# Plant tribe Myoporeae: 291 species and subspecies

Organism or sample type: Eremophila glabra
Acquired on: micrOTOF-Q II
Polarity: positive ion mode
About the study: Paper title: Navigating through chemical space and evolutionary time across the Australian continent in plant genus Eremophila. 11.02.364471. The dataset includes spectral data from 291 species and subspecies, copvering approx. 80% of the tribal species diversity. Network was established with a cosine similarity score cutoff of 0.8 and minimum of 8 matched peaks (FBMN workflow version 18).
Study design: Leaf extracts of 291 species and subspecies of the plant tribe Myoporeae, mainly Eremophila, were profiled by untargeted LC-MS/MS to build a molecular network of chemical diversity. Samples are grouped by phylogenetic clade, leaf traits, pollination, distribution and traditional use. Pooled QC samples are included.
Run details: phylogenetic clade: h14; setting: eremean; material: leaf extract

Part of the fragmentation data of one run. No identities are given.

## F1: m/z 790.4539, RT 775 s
mass       height
376.260    999
375.215    527
377.263    222
95.085     122
247.100    69
394.269    47
355.193    43
398.227    29
299.127    25
329.195    24
378.263    21

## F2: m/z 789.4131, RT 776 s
mass       height
375.216    999
376.256    879
377.259    193
247.098    101
95.087     100
355.195    93
398.245    88
394.269    68
313.184    44
315.199    43
269.195    39
641.920    36
378.250    36
356.248    34
314.166    34
295.194    32
248.101    30
299.130    30
297.198    29
377.462    29

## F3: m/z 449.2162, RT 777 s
mass       height
95.086     999
205.088    657
247.096    572
161.098    174
313.180    165
371.190    148
295.168    140
353.175    129
96.089     128
299.125    122
283.161    113
355.192    110
248.102    92
67.055     90
231.098    90
257.110    87
343.188    79
301.177    77
206.094    76
385.202    70
215.071    70
257.186    67
229.085    64
245.119    61
403.209    58
243.100    55
187.089    49
191.071    48
287.123    48
227.143    48
372.204    45
233.083    44
376.253    41
386.213    39
287.160    39
109.100    38

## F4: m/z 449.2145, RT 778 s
mass       height
95.085     999
205.087    671
247.097    424
313.178    145
161.098    144
299.130    120
371.186    120
295.172    92
257.123    84
269.188    83
283.170    83
355.196    75
231.097    66
353.189    64
300.124    62
96.089     61
248.102    58
343.189    58
354.176    56
371.251    56
206.095    55
314.190    51
385.222    49
257.192    48
203.074    45
344.192    44
287.125    43
296.166    42
67.055     39
284.171    39
245.118    39
403.206    38
215.075    36
311.180    36
109.103    36
213.166    35

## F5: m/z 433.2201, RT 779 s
mass       height
95.086     999
205.087    744
247.097    259
161.095    190
295.169    181
299.121    145
257.117    126
96.091     118
313.179    113
67.053     105
248.097    105
215.067    100
206.089    89
231.099    82
187.072    66
229.085    59
314.180    54
213.130    49
341.134    49
227.101    47
258.123    46
252.109    45
269.190    45
162.099    44
203.069    44
215.098    42
370.669    41
267.136    40
300.127    40
245.124    39
296.167    39
83.090     38
397.208    38
273.106    37
199.070    36
283.162    35

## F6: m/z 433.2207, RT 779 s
mass       height
95.087     999
205.087    839
247.099    539
295.172    216
161.096    160
257.116    137
299.130    130
206.088    115
96.089     109
162.101    94
215.072    77
269.198    76
355.191    76
313.187    72
187.077    68
248.099    56
69.069     56
231.101    52
93.067     50
229.081    45
245.120    44
337.176    42
243.099    40
171.085    40
213.131    39
189.091    38
109.103    38
314.179    34
257.191    33
373.202    33
191.068    32
341.134    32
296.182    32
67.057     31
185.056    27
255.108    26

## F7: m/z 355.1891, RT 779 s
mass       height
205.086    999
95.086     551
161.097    338
215.071    159
187.076    135
206.090    127
247.098    84
171.080    81
295.168    79
257.116    71
67.055     65
231.102    47
162.101    45
245.124    43
243.103    40
239.108    38
96.089     37
109.101    31
199.111    31
313.179    30
225.089    28
217.089    27
203.070    26
191.072    26
259.099    23
159.079    22
213.125    21

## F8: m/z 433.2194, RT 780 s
mass       height
95.086     999
205.086    600
247.098    241
161.096    181
295.169    123
206.090    115
257.116    109
299.128    108
313.178    98
96.089     96
231.104    80
187.078    76
215.070    73
67.054     72
239.109    46
257.188    43
341.139    43
171.081    38
245.115    37
203.104    36
213.128    36
109.104    34
229.089    34
248.101    34
285.105    33
355.188    30
269.190    29
259.096    28
300.151    28
337.166    26
287.130    25
243.100    24
271.131    24
203.070    23
93.067     23
269.234    23

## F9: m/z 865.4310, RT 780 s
mass       height
355.191    999
95.086     568
247.097    380
356.194    222
313.180    151
299.129    90
295.171    64
287.126    55
415.213    54
248.104    44
96.089     41
397.204    32
341.145    28
433.225    27
416.208    23
314.187    23
205.088    22
269.188    22
357.199    20

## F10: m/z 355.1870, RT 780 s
mass       height
205.087    999
95.086     501
161.096    329
187.077    131
215.072    126
206.091    108
171.081    81
247.097    78
295.168    60
245.120    49
257.115    49
67.056     45
239.109    42
313.177    39
243.105    38
217.087    35
216.074    35
96.089     34
191.072    32
109.103    31
162.103    30
231.103    27
229.090    26
188.079    22
69.070     22
159.083    21
213.131    21

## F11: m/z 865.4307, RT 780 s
mass       height
355.191    999
95.086     495
247.097    378
356.193    197
313.179    120
299.128    92
295.172    61
415.210    59
248.103    49
433.224    38
397.201    37
287.131    36
96.089     28
357.196    20
314.185    20

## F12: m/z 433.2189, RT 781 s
mass       height
95.086     999
205.087    739
247.097    259
161.097    162
295.168    130
313.179    129
206.089    127
299.130    125
257.117    105
96.090     85
187.076    79
245.120    58
231.103    57
67.054     51
203.111    46
171.084    45
109.100    44
93.072     42
215.072    42
341.145    41
162.096    41
239.107    39
314.183    38
355.192    34
296.178    33
229.091    31
248.101    31
203.081    29
269.197    28
243.098    27
356.188    27
300.133    25
213.129    24
258.121    24
259.094    23
277.157    22

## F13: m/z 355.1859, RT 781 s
mass       height
205.087    999
95.087     473
161.096    366
187.075    133
206.090    133
215.071    127
171.081    85
295.169    69
257.115    67
247.097    65
67.054     55
231.100    55
162.100    53
96.090     50
245.118    43
109.100    42
217.086    42
239.105    36
191.071    32
313.177    32
69.070     29
243.105    29
216.073    27
199.109    26
269.189    22

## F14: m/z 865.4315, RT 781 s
mass       height
355.191    999
95.086     511
247.097    388
356.193    227
313.181    117
299.128    98
295.169    75
415.216    69
248.098    60
96.089     51
433.223    48
287.129    46
397.205    32
357.196    32
300.129    24
109.102    24

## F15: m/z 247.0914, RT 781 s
mass       height
161.097    999
187.075    714
205.086    347
159.079    172
133.065    161
107.051    124
188.077    117
133.102    115
162.099    107
131.084    91
171.094    81
146.071    79
143.088    77
206.097    76
141.065    59
119.084    52
105.071    51
91.056     48
128.063    45
169.055    37
132.056    36
160.089    32
115.055    31
151.042    29
158.049    28
145.056    26
155.056    26
227.148    25

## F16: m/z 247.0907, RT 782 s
mass       height
161.097    999
187.075    789
205.088    362
133.065    200
133.100    135
107.050    115
159.079    114
146.071    111
188.083    92
143.086    83
162.105    78
91.055     77
132.055    70
105.067    64
131.086    46
206.088    35
171.087    33
151.033    30
134.110    30
161.173    28
147.081    27
128.062    25
77.033     25
103.059    25
121.066    25
141.083    25

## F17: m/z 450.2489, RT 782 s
mass       height
95.087     999
205.087    596
247.098    396
299.130    157
313.182    155
206.087    153
161.099    125
295.173    120
257.116    104
355.191    81
96.088     81
248.100    77
203.106    75
215.070    66
67.053     58
341.136    58
109.099    57
245.114    50
300.126    49
239.103    48
314.186    48
231.103    46
269.189    46
243.099    40
229.079    37
337.185    34
191.074    33
207.081    32
356.192    30
213.128    29
233.077    25
187.091    24
217.109    24
251.125    24
317.137    23
177.048    21

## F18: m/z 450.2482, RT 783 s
mass       height
95.085     999
205.086    506
247.097    386
299.127    163
96.090     143
313.176    117
161.097    113
257.116    109
295.171    97
248.095    81
215.074    67
355.186    62
337.182    61
206.085    58
67.056     57
245.112    54
341.141    52
213.121    48
296.172    38
203.113    37
187.077    36
277.154    36
287.129    34
356.184    34
109.103    32
267.165    31
314.173    31
232.112    30
239.104    30
397.211    29
229.082    29
243.099    27
269.165    27
259.127    26
171.083    25
271.134    24

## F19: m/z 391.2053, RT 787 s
mass       height
376.259    999
189.091    109
377.261    102
215.113    76
257.184    73
121.075    69
189.146    67
201.098    63
313.173    62
81.071     55
302.176    55
243.103    53
145.065    48
161.099    48
213.139    48
271.127    48
295.165    48
302.221    43
187.071    41

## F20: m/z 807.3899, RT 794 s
mass       height
247.098    999
331.157    843
357.208    839
313.142    837
399.215    647
417.226    461
339.198    342
358.212    293
297.187    236
315.195    233
373.162    226
314.145    221
313.207    184
729.358    170
248.101    138
205.091    134
418.231    124
332.164    113
271.199    109
233.083    105
400.218    102
730.351    87
376.262    79
191.066    73
375.216    67
95.081     67
400.272    63
374.165    63
373.208    59
298.193    56
273.151    55
391.208    55
419.238    55
316.194    54
359.229    53
271.140    53

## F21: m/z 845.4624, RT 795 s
mass       height
375.218    999
393.229    711
297.172    540
315.190    290
376.221    263
357.203    255
333.206    239
309.168    236
113.096    168
435.243    161
394.233    161
175.150    120
298.174    100
411.238    98
417.231    91
201.132    90
323.184    78
316.204    77
334.206    74
247.093    72
399.222    66
255.158    55
310.173    47
395.225    45
205.160    45
237.149    44
265.160    42
418.227    42
247.130    40
251.157    37
412.245    37
358.210    37
299.194    35
141.054    35
305.216    32
333.300    31

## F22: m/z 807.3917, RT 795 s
mass       height
247.096    999
357.207    936
313.146    806
331.154    748
399.216    616
297.186    548
417.229    410
339.195    308
315.196    251
248.099    209
358.207    206
271.204    204
314.143    196
418.227    191
313.209    181
400.219    178
729.352    161
373.167    154
332.158    143
376.260    141
205.085    134
298.182    101
233.084    97
374.173    93
730.370    84
391.176    82
375.222    76
418.279    74
109.101    68
95.086     64
203.104    60
271.133    56
316.188    53
289.147    53
272.203    51
259.127    49

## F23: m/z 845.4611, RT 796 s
mass       height
375.218    999
393.228    509
297.175    331
113.096    201
357.202    197
376.220    196
315.194    195
309.171    188
333.206    180
435.235    127
394.224    113
175.148    96
201.129    96
358.207    80
247.096    63
298.179    63
316.191    58
411.242    55
323.181    54
399.206    53
417.226    51
247.132    49
203.142    49
237.147    47
310.168    47
205.159    43
255.157    43
231.142    40
281.176    36
305.204    34
235.171    31
251.173    30
436.241    28
334.214    27
141.057    25
119.085    24

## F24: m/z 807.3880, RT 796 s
mass       height
247.096    999
357.209    839
313.144    614
399.216    594
331.157    539
417.230    515
297.187    399
339.193    215
373.162    207
313.211    205
271.208    199
205.084    197
314.146    170
418.232    164
315.195    164
400.217    160
332.160    157
358.211    130
729.354    120
271.131    112
95.083     105
248.105    94
730.457    80
391.178    70
189.090    61
316.208    61
376.254    61
435.243    59
289.145    57
314.208    57
233.087    56
340.203    51
272.202    50
730.355    46
273.108    46
729.460    45

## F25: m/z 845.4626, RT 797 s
mass       height
375.217    999
393.229    505
297.173    460
315.192    263
376.223    246
357.211    245
309.166    238
333.210    216
113.098    198
394.236    155
435.246    110
298.179    94
201.128    92
175.152    91
316.200    84
411.248    84
358.208    81
310.174    71
265.141    66
323.195    66
205.157    57
203.143    56
417.232    54
435.314    54
399.227    47
412.240    45
247.103    44
281.176    44
255.159    40
245.160    36
233.149    35
287.208    32
288.196    32
237.150    31
433.252    31
436.248    31

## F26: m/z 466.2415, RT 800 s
mass       height
95.085     999
205.088    650
247.097    461
313.179    166
271.131    160
295.163    146
161.096    135
299.123    134
206.090    127
253.129    116
248.111    113
96.088     107
302.139    101
229.089    97
229.119    92
245.117    89
253.167    88
311.175    86
159.079    83
371.190    83
67.054     80
300.133    79
203.108    77
97.063     74
257.130    73
337.194    73
314.170    71
355.188    71
145.065    67
162.094    67
259.138    65
228.145    58
312.171    58
189.097    52
267.199    52
215.148    50

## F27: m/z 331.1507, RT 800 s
mass       height
271.132    999
272.136    281
243.107    280
243.133    258
313.145    219
253.125    177
225.130    127
185.096    120
229.089    117
227.138    104
171.082    87
289.137    84
285.115    83
109.102    83
314.141    81
159.079    69
244.107    66
254.123    66
191.073    63
227.105    62
177.130    59
215.173    56
183.081    55
226.131    53
71.051     51
161.107    49
211.072    46
67.053     44
241.139    42
205.088    42
184.091    41
197.128    40
228.146    40
215.080    36
185.060    35
95.088     35

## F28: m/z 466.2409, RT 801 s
mass       height
95.085     999
205.088    553
247.098    435
271.134    154
313.174    143
248.108    142
295.168    104
299.130    97
161.097    96
67.056     94
206.090    82
229.111    71
257.123    59
272.134    58
243.101    54
269.197    52
203.104    50
96.090     49
231.101    46
311.162    41
314.198    39
227.145    38
245.125    35
273.119    35
341.135    33
260.161    33
337.189    33
355.188    32
215.141    31
187.076    30
189.052    30
253.125    30
356.185    29
185.088    29
213.131    28
300.130    28

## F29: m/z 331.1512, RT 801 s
mass       height
271.134    999
243.103    248
272.135    188
253.122    181
243.134    166
313.145    136
229.087    122
185.097    102
225.130    89
227.107    75
109.106    64
314.145    61
244.107    60
227.144    60
285.119    59
199.111    50
171.084    48
159.082    41
211.076    38
225.094    37
289.144    32
215.105    31
245.142    31
203.064    31
215.071    30
183.080    27
157.065    27
273.142    24
197.094    21
231.106    21
245.185    21
184.090    20

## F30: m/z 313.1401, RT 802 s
mass       height
271.132    999
272.138    195
215.071    185
243.145    138
189.090    134
227.116    116
187.069    112
171.083    111
253.127    111
199.107    99
313.143    99
185.096    99
225.122    88
197.096    85
215.117    83
215.150    79
193.106    72
159.084    69
211.102    63
145.064    56
241.151    55
184.121    51
191.075    51
95.086     49
254.132    48
169.066    47
201.089    47
205.083    45
217.091    45
229.096    45
295.194    44
131.087    43
173.096    43
203.078    43
197.045    42
222.112    42

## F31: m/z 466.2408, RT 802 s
mass       height
95.087     999
205.088    579
247.099    449
271.133    172
161.098    165
299.124    120
206.090    112
313.161    100
295.170    99
229.086    99
187.072    89
227.145    80
67.056     70
231.100    65
253.118    65
248.100    63
314.187    61
341.137    60
96.091     56
355.193    56
245.125    54
229.124    50
257.120    45
311.160    45
203.097    43
243.099    43
185.096    40
269.197    37
301.129    37
356.192    37
239.139    36
241.119    35
215.149    32
162.106    32
215.076    30
93.066     29

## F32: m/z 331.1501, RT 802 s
mass       height
271.135    999
243.101    282
253.123    233
272.138    187
313.144    186
225.124    176
185.096    138
229.087    123
227.107    80
227.142    79
171.081    77
289.136    59
314.145    59
285.114    52
215.070    48
159.082    42
199.112    42
186.100    41
254.131    40
226.130    39
244.104    39
230.092    37
211.082    31
183.086    30
331.149    25
203.073    24
169.066    23
245.151    22
197.116    22
205.085    22
187.077    21
198.108    20
245.116    20

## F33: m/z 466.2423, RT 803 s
mass       height
95.086     999
205.086    560
247.096    448
313.179    158
271.131    143
248.099    108
295.171    90
299.129    87
161.098    76
257.113    72
206.090    70
96.090     68
229.084    63
67.054     60
253.123    60
272.134    59
229.125    57
213.132    48
227.147    46
314.177    44
311.158    43
239.103    43
355.188    43
243.113    41
269.180    41
287.117    37
203.112    35
293.151    35
215.068    31
296.170    31
189.053    30
171.092    30
199.110    30
191.068    29
300.138    27
215.142    26

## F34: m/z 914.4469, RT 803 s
mass       height
466.244    999
467.251    293
355.189    257
313.145    116
431.205    88
356.195    56
331.153    55
247.096    55
415.220    34
95.086     33
468.241    29
271.133    28
432.217    28
413.195    27
299.133    23

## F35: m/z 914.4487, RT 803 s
mass       height
466.245    999
355.189    282
467.250    215
313.143    117
431.200    105
356.193    74
271.131    61
247.097    50
468.253    47
95.089     42
415.210    38
331.156    36
371.186    24

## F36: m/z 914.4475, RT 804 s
mass       height
466.244    999
355.191    298
467.246    270
313.146    119
431.205    97
271.132    57
356.191    56
331.154    47
247.099    38
468.250    36
95.087     34
314.146    32
415.217    28
371.182    22
299.127    21
432.219    21

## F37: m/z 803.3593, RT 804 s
mass       height
95.085     999
247.097    908
725.340    763
355.192    677
665.313    560
405.206    513
743.342    401
331.154    334
313.149    311
648.317    299
726.335    285
727.349    278
707.325    256
666.312    234
744.346    212
647.315    201
479.238    200
708.318    193
299.132    175
785.349    168
465.235    165
406.206    160
423.217    145
96.088     136
683.329    135
295.168    133
647.396    128
684.347    128
605.294    125
745.355    125
467.267    120
393.199    115
419.219    112
744.453    102
649.339    100
767.359    99

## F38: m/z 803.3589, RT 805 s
mass       height
95.086     999
247.096    834
725.333    671
665.309    569
355.186    502
743.342    419
666.323    384
405.207    366
647.309    334
726.329    332
331.156    311
313.166    291
707.327    233
803.362    230
465.230    204
727.351    202
648.304    184
297.182    168
423.207    160
406.213    147
419.226    145
683.338    142
708.314    134
785.351    132
684.331    129
479.244    126
744.343    117
299.129    116
744.422    106
287.129    102
385.212    102
629.277    102
159.116    102
133.102    101
371.178    96
745.353    96

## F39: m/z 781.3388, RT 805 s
mass       height
331.154    999
313.144    846
373.168    210
332.154    167
314.146    157
391.180    107
271.131    60
333.157    39
374.170    32
289.140    31
243.124    25
392.184    25

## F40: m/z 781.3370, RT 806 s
mass       height
331.155    999
313.144    735
373.164    207
332.161    177
314.146    137
391.176    87
271.135    67
392.184    66
374.165    65
333.158    53
374.207    44
